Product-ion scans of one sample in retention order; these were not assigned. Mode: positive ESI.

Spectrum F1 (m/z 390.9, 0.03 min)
149.1 100
166.8 71
278.6 62
358.6 12
257.1 11
260.5 10
275.8 7
112.6 6

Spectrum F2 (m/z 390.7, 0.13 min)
148.9 100
278.7 68
166.5 29
250.5 9
223.6 4

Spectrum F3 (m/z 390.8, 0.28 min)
149.0 100
166.6 71
279.0 65
251.1 30
259.3 5

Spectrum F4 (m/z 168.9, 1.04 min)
150.6 100
98.7 38
108.8 19
107.0 11
99.9 11
95.1 11
121.7 5
122.9 5
149.9 5

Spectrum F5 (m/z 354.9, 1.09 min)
284.8 100
266.7 19
352.5 19
283.8 13
268.4 10
336.7 5

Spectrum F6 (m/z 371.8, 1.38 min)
354.8 100
355.9 29
146.6 10
267.9 6
325.0 4

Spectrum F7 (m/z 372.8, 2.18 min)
355.8 100
356.9 64
129.7 11
147.7 4

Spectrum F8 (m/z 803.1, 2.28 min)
413.1 100
741.1 78
492.1 43
565.0 41
653.2 37
651.5 35
776.8 32
571.0 31
549.9 28
412.0 22
730.3 22
636.8 19
744.3 15
677.2 13

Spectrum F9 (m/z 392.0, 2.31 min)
149.0 100
278.7 71
166.7 58
260.5 18
112.5 7
150.1 5
279.8 4

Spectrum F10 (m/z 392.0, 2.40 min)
149.0 100
278.8 68
166.7 56
260.4 15
277.9 5

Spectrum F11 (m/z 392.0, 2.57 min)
149.0 100
278.7 62
166.8 49
260.4 21
150.0 5

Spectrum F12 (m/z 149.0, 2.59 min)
116.5 100
134.5 50
129.9 42
132.0 18
115.7 14
133.7 13
104.9 12
102.1 8
102.9 8
130.6 6

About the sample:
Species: Pseudomonas aeruginosa
MS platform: LCQ Advantage
Preparation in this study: Culture extracts fractionated into seven fractions (A-G), each run in triplicate; LC-MS/MS on an LCQ Advantage ion trap.
Treatment: untreated
Strain: PA14
Dataset: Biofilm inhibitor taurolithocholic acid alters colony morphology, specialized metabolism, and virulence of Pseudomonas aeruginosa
